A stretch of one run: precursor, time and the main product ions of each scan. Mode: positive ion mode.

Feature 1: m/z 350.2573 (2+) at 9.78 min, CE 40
(350.2567, 100) (313.2048, 22) (112.0283, 18) (131.0016, 16) (231.1431, 15) (57.0706, 13) (322.2591, 13) (149.0121, 13) (223.0490, 9) (340.2698, 9) (71.0862, 8) (368.2646, 8) (295.1944, 8) (387.2414, 6) (331.2153, 5) (56.9655, 5) (85.1017, 5) (320.2436, 5)

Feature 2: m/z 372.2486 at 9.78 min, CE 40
(90.9770, 100) (304.2608, 52) (340.2139, 4) (305.2642, 3) (73.0474, 3) (300.9467, 2) (84.9602, 2) (91.0581, 2) (88.0761, 2) (359.0272, 2) (312.2194, 2) (300.9871, 1) (356.0692, 1)

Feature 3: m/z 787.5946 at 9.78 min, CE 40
(184.0734, 100) (185.0770, 23) (86.0969, 23) (124.9999, 20) (186.0779, 14) (87.1002, 5) (787.6013, 4) (60.0815, 4) (71.0736, 2) (127.0043, 2) (98.9846, 2) (126.0035, 2) (104.1075, 2) (300.9629, 2) (187.0815, 2)

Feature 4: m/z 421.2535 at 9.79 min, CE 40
(353.2657, 100) (90.9770, 61) (213.8335, 12) (354.2698, 10) (281.1560, 5) (375.2478, 3) (112.9911, 2) (104.1071, 2) (184.0737, 2) (86.0970, 2) (97.0261, 2) (300.9835, 2) (301.2113, 2) (80.9481, 2) (216.9236, 2) (226.9514, 1) (213.8133, 1) (56.9653, 1)

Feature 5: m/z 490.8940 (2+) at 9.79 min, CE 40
(350.2572, 100) (350.7592, 29) (350.1682, 23) (313.2047, 19) (319.1942, 17) (112.0283, 16) (131.0015, 14) (337.2049, 10) (223.0488, 10) (149.0121, 9) (231.1429, 9) (350.6697, 8) (295.1942, 7) (95.0859, 6) (387.2410, 6) (71.0861, 5) (331.2153, 5) (81.0704, 5)

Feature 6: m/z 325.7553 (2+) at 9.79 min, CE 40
(325.7550, 100) (131.0016, 44) (149.0121, 43) (313.2049, 34) (338.2365, 33) (206.6405, 29) (57.0706, 26) (56.9655, 21) (71.0862, 18) (62.0608, 17) (412.2736, 16) (282.2791, 13) (95.0860, 13) (331.2154, 9) (85.1017, 9) (83.0860, 8) (69.0706, 8) (112.9913, 8)

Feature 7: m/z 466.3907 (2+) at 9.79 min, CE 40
(325.7548, 100) (326.2568, 36) (131.0016, 22) (338.2365, 15) (149.0122, 15) (313.2048, 14) (466.3926, 9) (71.0862, 5) (206.6406, 5) (169.6220, 5) (320.2261, 5) (295.1946, 4) (282.2791, 4) (95.0860, 4) (85.1017, 3) (331.2152, 3) (301.2528, 3) (326.7578, 3)

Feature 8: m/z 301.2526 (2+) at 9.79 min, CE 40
(301.2517, 100) (169.6217, 60) (160.6165, 27) (178.6271, 18) (170.1235, 9) (176.6297, 9) (161.1182, 4) (56.9645, 3) (179.1288, 3) (185.6350, 2) (181.1302, 2) (338.2361, 2) (321.7655, 2) (141.5906, 2) (129.5723, 1) (57.0696, 1) (177.1315, 1) (122.5648, 1)

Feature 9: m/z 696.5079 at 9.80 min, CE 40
(313.2045, 100) (415.2362, 81) (295.1943, 30) (331.2152, 28) (369.2309, 15) (56.9655, 14) (214.2173, 7) (366.2319, 7) (338.2356, 6) (327.2202, 6) (416.2400, 6) (314.2086, 5) (112.9912, 4) (131.0018, 3) (336.2213, 3) (576.4623, 3) (84.9601, 3) (300.9577, 2)

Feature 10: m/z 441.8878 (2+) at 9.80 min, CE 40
(301.2521, 100) (169.6219, 46) (301.7541, 37) (160.6167, 23) (178.6273, 14) (441.8884, 8) (170.1237, 7) (176.6299, 5) (302.2555, 4) (161.1184, 3) (338.2363, 2) (179.1289, 2) (321.7665, 2) (181.1300, 1) (185.6354, 1) (141.5908, 1)

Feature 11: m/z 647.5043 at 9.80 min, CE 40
(366.2310, 100) (338.2361, 78) (84.9601, 19) (320.2255, 18) (336.2203, 16) (318.2099, 10) (367.2351, 7) (339.2395, 5) (356.2459, 3) (300.9580, 3) (352.2528, 2) (56.9655, 2) (384.2427, 2) (334.2041, 2) (316.1943, 2) (147.1166, 2) (407.2591, 1) (57.0705, 1)

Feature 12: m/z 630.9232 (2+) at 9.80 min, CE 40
(350.2550, 100) (490.2870, 54) (322.2590, 53) (368.2646, 48) (340.2697, 43) (490.7889, 20) (320.2428, 18) (319.1936, 13) (300.9604, 12) (337.2051, 10) (382.2797, 10) (350.1641, 9) (304.2480, 8) (313.2021, 5) (354.2813, 4) (95.0852, 4) (585.5250, 4) (338.2513, 4)

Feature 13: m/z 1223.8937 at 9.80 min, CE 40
(215.2172, 100) (300.9532, 27) (126.4802, 9) (263.7061, 8) (123.8123, 8)

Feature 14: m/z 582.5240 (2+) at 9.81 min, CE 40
(301.2521, 100) (169.6218, 44) (441.8880, 42) (301.7539, 25) (160.6166, 22) (442.3896, 19) (178.6272, 13) (170.1236, 5) (176.6299, 3) (161.1185, 3) (338.2365, 3) (179.1284, 1) (185.6347, 1) (442.8910, 1) (302.2567, 1)

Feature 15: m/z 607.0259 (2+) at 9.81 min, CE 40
(325.7552, 100) (466.3911, 49) (326.2569, 27) (131.0017, 22) (466.8931, 21) (338.2360, 19) (313.2052, 18) (149.0122, 16) (104.1074, 13) (206.6405, 9) (169.6224, 7) (295.1944, 6) (301.2526, 6) (320.2265, 6) (412.2732, 6) (95.0862, 5) (331.2160, 5) (282.2797, 3)

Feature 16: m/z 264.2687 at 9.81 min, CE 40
(69.0705, 100) (83.0860, 84) (95.0858, 79) (81.0704, 74) (97.1015, 68) (55.0549, 68) (247.2420, 63) (264.2684, 56) (109.1014, 44) (135.1167, 44) (67.0549, 43) (121.1012, 40) (93.0703, 35) (57.0706, 30) (107.0858, 27) (149.1325, 27) (97.0652, 26) (111.1170, 26)

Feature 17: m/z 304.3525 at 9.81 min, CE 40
(300.9810, 100) (300.9399, 47)

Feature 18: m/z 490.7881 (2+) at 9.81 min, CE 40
(350.2568, 100) (350.1667, 66) (490.7877, 60) (319.1939, 51) (350.7586, 30) (337.2044, 27) (350.6683, 26) (313.2043, 19) (112.0282, 16) (131.0014, 15) (98.9756, 11) (95.0858, 11) (81.0703, 11) (320.1972, 10) (149.0120, 9) (223.0488, 9) (170.9963, 8) (295.1942, 8)

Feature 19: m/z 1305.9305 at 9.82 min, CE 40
(184.0732, 100) (124.9999, 22) (784.5818, 20) (104.1073, 15) (522.3549, 14) (1305.9303, 10) (185.0768, 6) (783.5710, 5) (98.9845, 4) (523.3580, 4) (782.5692, 2) (785.5814, 2) (186.0777, 1) (524.3577, 1) (504.3449, 1)

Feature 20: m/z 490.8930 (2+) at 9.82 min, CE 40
(350.2568, 100) (350.1665, 91) (319.1939, 66) (337.2044, 39) (350.6683, 34) (350.7584, 33) (313.2045, 21) (112.0282, 17) (131.0014, 17) (81.0703, 16) (98.9756, 16) (95.0859, 14) (320.1973, 13) (170.9963, 12) (110.9755, 11) (158.9963, 10) (85.0288, 10) (231.1425, 10)

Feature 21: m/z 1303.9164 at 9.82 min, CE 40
(184.0731, 100) (782.5680, 30) (522.3546, 21) (124.9998, 20) (104.1072, 15) (1303.9169, 11) (98.9845, 4) (783.5706, 3) (504.3452, 2) (185.0768, 1) (523.3589, 1)

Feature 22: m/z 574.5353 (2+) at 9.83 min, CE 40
(433.8994, 100) (302.2689, 60) (293.2636, 57) (434.4011, 48) (574.5377, 32) (302.7704, 20) (322.2589, 19) (293.7651, 17) (442.9047, 14) (340.2699, 10) (311.2744, 8) (309.2766, 8) (443.4063, 6) (434.9008, 5) (170.6385, 5) (320.2434, 5) (95.0859, 4) (304.2484, 4)

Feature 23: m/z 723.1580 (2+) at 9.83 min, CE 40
(301.2525, 100) (441.8882, 61) (169.6220, 47) (442.3901, 31) (301.7539, 24) (160.6167, 23) (178.6273, 17) (215.2125, 8) (176.6299, 5) (146.9821, 5) (599.5017, 5) (170.1237, 4) (161.1182, 3) (184.0731, 3) (338.2355, 2) (442.8910, 2) (300.9438, 2) (179.1291, 1)

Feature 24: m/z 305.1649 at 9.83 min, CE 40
(300.9727, 100) (228.7634, 19) (239.9788, 18) (138.1446, 17) (230.8366, 17) (67.0122, 15)

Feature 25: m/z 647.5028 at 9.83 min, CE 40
(366.2314, 100) (338.2365, 74) (320.2259, 19) (84.9603, 19) (336.2206, 14) (318.2104, 11) (367.2343, 6) (339.2399, 4) (356.2456, 2) (56.9654, 2) (334.2057, 2) (316.1941, 2) (352.2517, 2) (238.1121, 2) (215.9706, 1) (300.9804, 1) (398.2581, 1) (384.2402, 1)

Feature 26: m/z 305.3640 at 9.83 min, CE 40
(215.9779, 100) (215.9384, 89) (300.9590, 57) (215.9026, 33) (115.0704, 30) (61.0339, 30)

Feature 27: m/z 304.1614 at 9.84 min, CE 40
(215.9832, 100)

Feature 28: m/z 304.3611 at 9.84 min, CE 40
(215.9907, 100) (300.9650, 33)

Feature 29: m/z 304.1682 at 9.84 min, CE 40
(215.9938, 100) (300.9565, 44)

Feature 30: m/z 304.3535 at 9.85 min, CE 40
(300.9427, 100) (300.9837, 77)

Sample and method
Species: Triticum aestivum
Mass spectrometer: Thermo Q Exactive HF-X Orbitrap
Run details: extract: 80% methanol; material: grain; method: positive polarity, C18; strain: Zhengmai 7698; cultivar: ZM7698; chromatography: Reversed phase; Thermo Hypersil GOLD C18 (100 x 2.1mm, 1.9um)
Data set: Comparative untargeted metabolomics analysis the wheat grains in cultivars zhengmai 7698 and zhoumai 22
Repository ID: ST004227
